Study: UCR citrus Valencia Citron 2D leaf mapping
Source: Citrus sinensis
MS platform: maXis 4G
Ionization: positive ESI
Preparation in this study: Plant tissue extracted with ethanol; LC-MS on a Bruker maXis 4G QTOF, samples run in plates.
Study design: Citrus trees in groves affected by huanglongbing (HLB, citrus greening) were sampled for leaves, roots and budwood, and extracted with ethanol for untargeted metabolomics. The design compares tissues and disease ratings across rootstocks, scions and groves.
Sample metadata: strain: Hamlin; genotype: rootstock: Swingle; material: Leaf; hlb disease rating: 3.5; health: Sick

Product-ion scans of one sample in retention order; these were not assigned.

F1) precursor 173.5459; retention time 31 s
M/Z	89.010	97.069	110.979	128.025	130.945	132.029	137.026	142.079	148.024	148.040	150.015	153.034	157.046	161.015	162.037	170.047	171.043	172.045
Relative	3	4	4	6	5	8	5	5	4	8	4	5	8	7	13	4	100	8

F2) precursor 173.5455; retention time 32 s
M/Z	97.032	113.964	118.031	122.011	126.971	128.025	133.020	133.978	137.029	139.042	148.039	155.114	161.022	162.039	162.112	163.040	170.043	171.043
Relative	5	3	4	4	4	7	7	6	5	4	10	5	3	17	5	4	5	100

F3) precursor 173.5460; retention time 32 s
M/Z	97.032	114.045	128.024	132.006	148.039	150.013	158.997	162.036	171.044	172.045
Relative	4	4	3	4	4	5	6	24	100	5

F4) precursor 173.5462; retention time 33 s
M/Z	97.030	114.949	132.004	133.031	147.027	148.034	149.036	150.014	153.033	154.988	158.979	161.018	161.047	162.040	164.033	170.048	171.043	172.042
Relative	7	4	3	3	4	7	3	4	5	3	3	5	4	29	4	5	100	9

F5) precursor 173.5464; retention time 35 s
M/Z	85.946	110.030	119.019	126.025	133.014	137.032	140.026	144.979	148.043	150.014	152.989	157.045	161.017	161.037	162.038	170.042	171.044
Relative	3	3	3	4	5	8	3	4	5	16	3	4	10	4	19	4	100

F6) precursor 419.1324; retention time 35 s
M/Z	85.028	97.025	127.041	143.005	145.049	152.102	185.013	203.022	221.034	234.993	263.046	267.112	286.082	287.090	305.055	323.066	409.104	410.105
Relative	52	15	15	15	56	23	38	47	23	14	44	13	100	13	25	18	59	27

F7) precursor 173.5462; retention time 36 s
M/Z	110.014	121.015	137.029	141.036	143.003	145.054	148.041	150.017	154.963	158.997	162.037	162.113	165.109	171.042
Relative	3	4	8	3	5	4	5	5	3	10	49	5	3	100

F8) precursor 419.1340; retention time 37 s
M/Z	85.029	127.040	145.049	158.995	177.008	179.027	185.018	191.041	203.023	221.034	234.057	234.994	263.047	275.023	281.049	286.084	341.071	409.103
Relative	55	25	40	19	16	21	26	18	52	48	18	16	49	19	15	98	18	100

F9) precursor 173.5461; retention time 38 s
M/Z	97.028	98.013	98.980	104.012	115.005	119.014	127.032	132.009	137.021	150.014	155.003	157.026	157.045	161.018	162.037	163.007	171.043	172.044
Relative	9	9	10	10	10	18	9	9	12	27	8	11	11	10	57	8	100	18

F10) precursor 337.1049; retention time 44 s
M/Z	120.081	133.050	150.065	151.040	160.067	201.070	230.082	234.974	248.005	273.127	288.063	290.899	291.057	297.814	310.050	314.939	335.132	337.108
Relative	8	6	9	6	12	7	6	6	6	6	7	8	10	10	9	7	32	100

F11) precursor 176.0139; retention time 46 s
M/Z	91.056	97.029	106.991	113.938	138.948	140.959	147.045	152.998	153.030	154.997	156.966	157.968	162.023	164.976	170.958	176.013
Relative	20	37	37	35	41	43	16	41	32	28	55	21	41	39	33	100

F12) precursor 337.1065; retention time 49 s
M/Z	134.060	148.089	155.994	161.135	259.096	260.035	291.035	299.061	303.052	304.146	313.054	314.935	317.026	319.055	322.092	335.039	335.135	337.109
Relative	8	7	7	5	11	8	6	6	6	8	7	7	7	6	6	6	21	100

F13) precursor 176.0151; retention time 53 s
M/Z	113.964	117.022	129.002	132.951	137.000	148.024	150.014	156.963	158.000	158.066	170.964	176.015
Relative	17	41	26	14	30	47	50	52	35	31	23	100

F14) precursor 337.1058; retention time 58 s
M/Z	137.024	145.045	161.136	171.952	173.000	210.921	217.056	232.992	251.054	253.000	280.287	287.010	294.927	308.901	319.070	333.083	335.068	337.107
Relative	9	14	7	7	7	10	8	7	8	8	7	8	8	9	7	7	11	100

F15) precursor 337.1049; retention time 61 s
M/Z	85.027	136.076	163.060	170.048	173.967	177.060	216.984	219.021	231.039	252.978	258.932	259.108	261.826	273.022	276.893	294.080	318.942	337.108
Relative	8	8	10	11	8	10	11	8	9	7	7	9	7	8	7	7	13	100

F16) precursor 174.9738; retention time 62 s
M/Z	92.948	109.104	125.004	137.989	156.962	159.966	160.992	174.973
Relative	11	9	8	9	26	11	8	100

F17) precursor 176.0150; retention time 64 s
M/Z	106.990	108.993	129.029	148.978	156.951	157.961	158.007	158.975	158.995	162.881	172.022	176.016
Relative	100	83	57	54	70	94	41	46	46	70	52	87

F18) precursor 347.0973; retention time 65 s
M/Z	81.030	81.070	83.046	121.034	125.057	151.038	189.061	207.010	211.102	220.935	285.030	294.074	302.922	303.104	304.106	345.017	345.189	347.100
Relative	7	9	9	14	8	10	10	8	8	7	9	9	7	10	9	8	8	100

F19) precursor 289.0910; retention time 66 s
M/Z	83.054	85.028	131.047	145.054	158.983	164.110	183.056	201.052	229.093	229.902	243.039	251.054	259.100	265.915	266.908	269.080	287.097	289.091
Relative	9	9	9	12	9	10	9	11	31	9	13	13	10	12	12	21	9	100

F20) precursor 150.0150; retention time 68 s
M/Z	106.036	122.021	127.073	131.971	146.032	150.015
Relative	10	12	22	5	14	100

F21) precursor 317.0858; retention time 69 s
M/Z	105.033	106.039	123.045	124.013	136.081	141.958	149.060	150.066	156.065	162.038	177.043	233.028	251.054	280.037	297.060	301.176	305.087	315.072
Relative	100	10	13	7	6	13	44	11	12	6	6	9	6	6	21	8	7	18

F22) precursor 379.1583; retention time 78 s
M/Z	129.051	133.100	151.037	151.115	170.034	174.060	181.085	197.126	206.009	213.115	220.118	233.152	293.060	333.059	342.232	371.050	377.132	379.158
Relative	8	10	12	14	10	10	10	11	9	10	44	33	10	14	10	12	9	100

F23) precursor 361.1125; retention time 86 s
M/Z	85.027	91.058	105.033	145.052	147.044	163.076	189.069	231.049	259.104	265.072	275.107	282.126	317.127	326.028	353.079	359.165	359.187	361.114
Relative	15	9	12	10	15	22	9	24	9	23	10	11	13	10	10	16	15	100

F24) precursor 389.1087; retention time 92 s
M/Z	145.029	146.033	147.046	177.056	178.061	195.055	387.129	389.107
Relative	17	4	5	100	9	4	35	5

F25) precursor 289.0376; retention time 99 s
M/Z	145.033	172.076	177.055	185.062	190.085	202.091	211.046	216.112	229.084	230.115	231.094	238.985	239.096	267.011	272.138	284.982	285.014	289.036
Relative	17	20	20	18	18	42	18	17	45	83	16	17	20	16	24	17	24	100

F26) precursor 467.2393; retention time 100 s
M/Z	85.030	127.041	135.117	145.052	147.118	160.051	160.076	177.059	191.114	202.996	259.121	386.084	393.268	443.059	451.176	465.154	465.219	467.241
Relative	10	10	9	7	10	9	17	20	10	7	8	7	8	8	8	10	8	100

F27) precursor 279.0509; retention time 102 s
M/Z	105.033	127.036	130.053	145.045	147.044	161.147	188.072	190.066	211.101	212.133	213.998	215.037	219.063	227.079	231.933	234.149	236.948	268.058
Relative	12	13	15	19	100	14	13	12	12	12	15	12	18	12	15	14	14	15

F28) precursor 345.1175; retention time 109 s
M/Z	79.061	115.077	149.095	163.081	163.114	167.110	177.072	181.118	200.075	201.086	236.113	259.108	297.102	298.130	301.133	309.082	343.172	345.114
Relative	5	5	6	5	7	6	7	6	5	6	4	4	5	4	5	4	9	100

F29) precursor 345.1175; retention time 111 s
M/Z	86.098	151.046	181.001	181.115	192.054	195.138	215.062	223.137	249.101	263.092	274.047	285.084	290.093	320.065	322.055	343.137	343.182	345.115
Relative	10	11	10	11	13	10	10	10	11	11	12	10	10	16	10	12	19	100

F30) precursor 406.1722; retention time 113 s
M/Z	85.030	127.038	145.023	145.048	147.115	149.098	162.055	189.129	203.055	207.071	207.138	225.077	225.152	229.118	295.118	305.118	404.094	404.170
Relative	15	13	14	12	21	17	17	60	19	18	100	15	31	29	13	23	27	21

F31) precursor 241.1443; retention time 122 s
M/Z	125.059	139.966	145.105	149.066	155.039	177.002	180.050	191.021	205.119	210.066	220.028	220.071	223.076	230.046	230.081	232.079	234.992	238.010
Relative	25	11	11	14	22	11	11	11	14	29	13	18	11	12	100	13	17	11

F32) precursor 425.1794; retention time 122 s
M/Z	127.037	144.081	203.042	203.062	245.117	253.080	263.129	275.069	308.011	348.169	352.664	355.064	377.163	383.086	407.139	423.125	423.161	425.178
Relative	13	12	7	10	12	10	6	7	6	7	7	7	8	6	8	10	14	100

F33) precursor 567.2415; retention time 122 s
M/Z	232.110	259.120	260.124	277.132	284.116	301.140	302.126	303.132	337.105	421.175	439.187	440.184	463.199	481.206	482.207	483.211	567.242
Relative	3	34	6	7	8	4	18	3	5	6	25	8	4	100	21	3	91

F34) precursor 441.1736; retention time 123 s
M/Z	95.085	135.120	136.119	176.072	177.057	196.065	219.017	245.054	259.119	265.092	273.090	275.138	289.053	362.089	407.105	439.148	439.200	441.176
Relative	14	15	7	7	10	7	8	9	7	10	7	11	90	7	7	13	22	100

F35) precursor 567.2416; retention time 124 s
M/Z	145.055	242.094	259.122	260.126	284.114	302.127	337.073	337.105	354.113	379.173	421.178	439.179	440.154	463.192	481.207	482.205	565.121	567.242
Relative	6	5	43	5	13	22	6	9	6	6	8	13	5	9	74	13	5	100

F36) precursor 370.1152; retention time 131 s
M/Z	95.091	121.099	137.050	144.098	152.073	159.006	167.155	171.036	207.065	238.035	249.103	281.090	285.061	299.045	322.018	332.064	368.092	368.231
Relative	52	48	33	31	35	31	34	39	48	34	31	36	39	35	34	100	61	33

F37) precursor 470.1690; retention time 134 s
M/Z	123.116	145.029	145.111	174.971	175.039	177.053	189.129	207.141	222.115	225.148	229.083	237.027	249.070	385.148	433.140	467.153	468.153	470.171
Relative	24	39	30	23	24	60	29	48	100	29	23	21	24	33	23	26	29	39

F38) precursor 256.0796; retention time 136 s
M/Z	98.976	105.069	133.097	159.002	162.988	173.016	177.008	189.129	191.024	207.142	209.152	219.020	220.998	225.081	227.072	229.051	237.078	245.000
Relative	51	24	20	26	21	19	42	38	21	100	19	45	23	18	18	31	42	28

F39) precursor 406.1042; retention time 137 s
M/Z	85.029	129.060	153.020	177.056	198.042	243.057	302.072	303.086	331.068	333.073	334.085	341.040	344.026	359.043	377.052	381.666	395.066	406.102
Relative	17	9	13	11	7	7	7	21	6	9	7	8	10	11	17	7	13	100

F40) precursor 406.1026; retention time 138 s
M/Z	85.030	109.029	121.066	139.137	145.050	153.021	155.113	225.144	265.082	269.050	273.115	287.056	288.056	334.083	377.057	386.121	395.068	406.103
Relative	22	24	16	17	37	26	16	21	21	21	36	19	19	21	26	18	30	100

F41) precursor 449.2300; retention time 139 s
M/Z	79.052	121.101	123.117	127.038	146.057	160.077	161.081	163.077	165.091	180.078	197.119	200.072	217.072	242.113	289.062	345.227	405.094	449.228
Relative	3	5	3	4	5	21	3	4	9	4	4	3	4	5	3	3	4	100

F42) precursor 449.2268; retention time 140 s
M/Z	83.050	119.089	121.102	133.098	145.047	147.080	149.060	159.082	160.077	165.091	183.100	199.105	299.186	345.156	407.098	412.144	434.650	447.202
Relative	35	45	44	29	27	41	31	29	58	89	53	43	33	100	29	29	33	46

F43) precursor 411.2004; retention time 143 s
M/Z	127.112	129.074	150.103	151.072	159.028	177.007	188.094	190.117	247.130	269.080	273.246	274.160	280.066	290.044	318.001	379.087	408.700	411.200
Relative	4	4	5	4	4	6	7	5	4	4	5	4	4	4	4	4	4	100

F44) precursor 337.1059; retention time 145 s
M/Z	127.030	147.111	177.120	188.046	197.013	199.029	205.096	215.026	221.086	246.103	266.095	268.893	295.918	301.151	314.916	316.086	317.111	337.109
Relative	7	6	7	7	7	7	19	10	8	8	7	9	9	7	7	9	12	100

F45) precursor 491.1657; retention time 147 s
M/Z	145.028	177.050	189.127	207.137	225.152	241.135	273.175	329.107	347.117	400.136	429.128	429.164	430.164	457.207	489.189	489.236	489.267	491.165
Relative	10	8	8	15	10	9	10	9	15	8	12	49	12	8	10	16	19	100

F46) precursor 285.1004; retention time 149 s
M/Z	97.029	98.102	142.957	149.103	158.995	185.036	191.063	197.121	201.064	216.956	219.146	238.782	242.085	243.059	254.177	267.049	274.095	279.106
Relative	68	61	80	63	85	63	80	66	66	68	68	90	68	83	80	88	100	76

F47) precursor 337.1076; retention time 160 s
M/Z	81.069	119.086	167.070	176.988	189.133	190.139	191.017	202.098	212.054	215.032	244.067	254.061	269.011	299.118	301.119	312.936	314.927	337.109
Relative	10	9	10	7	8	8	9	8	9	9	8	8	8	8	7	11	12	100

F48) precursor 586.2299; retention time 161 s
M/Z	147.045	174.092	175.041	200.108	207.066	208.070	218.120	219.121	336.142	380.172	381.176	586.230
Relative	5	4	16	7	38	4	34	5	5	100	16	88

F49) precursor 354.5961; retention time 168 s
M/Z	85.025	87.046	103.055	110.974	131.011	153.019	177.010	177.055	196.039	201.012	203.024	223.075	261.059	303.092	325.078	334.004	334.086	343.089
Relative	7	6	6	8	8	22	7	12	7	7	8	7	9	28	65	6	62	100

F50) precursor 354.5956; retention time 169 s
M/Z	120.085	153.017	163.044	176.046	189.124	228.101	237.030	300.018	301.007	301.074	303.084	325.077	326.102	334.082	334.312	335.090	343.084	352.318
Relative	10	33	10	10	12	11	33	12	11	18	73	62	10	28	12	12	100	12

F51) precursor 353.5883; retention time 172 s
M/Z	143.005	147.050	179.017	201.007	237.036	273.066	286.052	287.045	299.103	300.991	301.036	301.073	302.078	312.831	333.073	334.078	343.086	347.070
Relative	15	15	19	19	28	16	24	15	15	22	45	100	53	15	49	26	42	22

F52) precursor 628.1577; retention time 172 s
M/Z	286.048	301.072	302.075	303.088	305.252	317.066	323.263	341.267	357.035	359.282	375.040	393.050	394.053	463.120	464.127	501.075	609.183	628.156
Relative	11	100	15	10	6	5	6	6	7	11	23	30	8	18	8	6	20	24

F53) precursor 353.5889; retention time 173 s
M/Z	85.062	93.070	133.105	199.111	225.032	227.060	257.098	261.049	270.040	273.100	286.047	292.056	301.075	320.114	324.135	333.080	335.119	342.097
Relative	10	19	12	12	11	11	11	16	13	14	16	11	100	13	12	45	11	12

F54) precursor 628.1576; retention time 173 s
M/Z	151.112	153.130	169.124	286.046	301.073	302.079	305.245	323.259	341.267	359.287	375.046	393.055	449.151	463.126	479.118	609.178	610.192	628.152
Relative	16	25	11	12	100	20	50	27	30	12	23	18	13	16	13	14	10	17

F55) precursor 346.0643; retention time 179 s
M/Z	149.060	175.043	177.064	182.007	205.001	205.131	219.019	223.137	243.012	245.114	289.036	297.103	321.037	324.074	327.146	332.047	333.065	346.066
Relative	62	69	49	46	47	46	55	71	61	58	49	100	46	62	61	52	64	91

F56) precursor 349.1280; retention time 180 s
M/Z	146.977	182.082	195.079	206.884	218.049	223.049	239.001	245.116	249.123	250.953	255.023	273.143	317.062	317.100	325.072	347.075	347.190	349.129
Relative	7	18	9	10	7	9	8	38	12	8	7	7	11	7	6	11	11	100

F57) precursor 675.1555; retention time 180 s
M/Z	121.065	207.080	219.105	322.071	347.077	349.135	351.213	353.030	408.022	571.230	574.316	652.673	672.225	672.294	672.367	673.195	673.337	675.162
Relative	13	10	9	7	9	11	9	19	6	7	7	6	9	8	13	10	12	100

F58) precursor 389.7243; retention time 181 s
M/Z	130.068	159.093	207.065	211.180	239.033	254.166	276.081	298.170	335.046	340.208	351.122	354.202	354.710	359.108	372.141	375.730	376.225	389.726
Relative	4	4	5	3	4	4	4	4	3	4	4	5	5	3	5	14	4	100

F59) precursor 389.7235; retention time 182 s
M/Z	124.992	126.053	165.095	179.070	203.021	207.065	254.168	323.132	325.129	340.212	354.215	369.160	375.706	375.732	376.228	381.215	387.136	389.723
Relative	10	9	11	10	10	13	15	9	11	16	11	10	16	13	18	10	12	100

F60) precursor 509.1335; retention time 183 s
M/Z	85.030	147.046	165.093	175.043	192.018	207.029	207.068	237.024	251.023	257.209	258.223	281.082	317.051	359.044	377.060	395.066	503.095	509.135
Relative	10	16	28	17	9	14	88	9	11	11	17	46	12	10	29	25	12	100
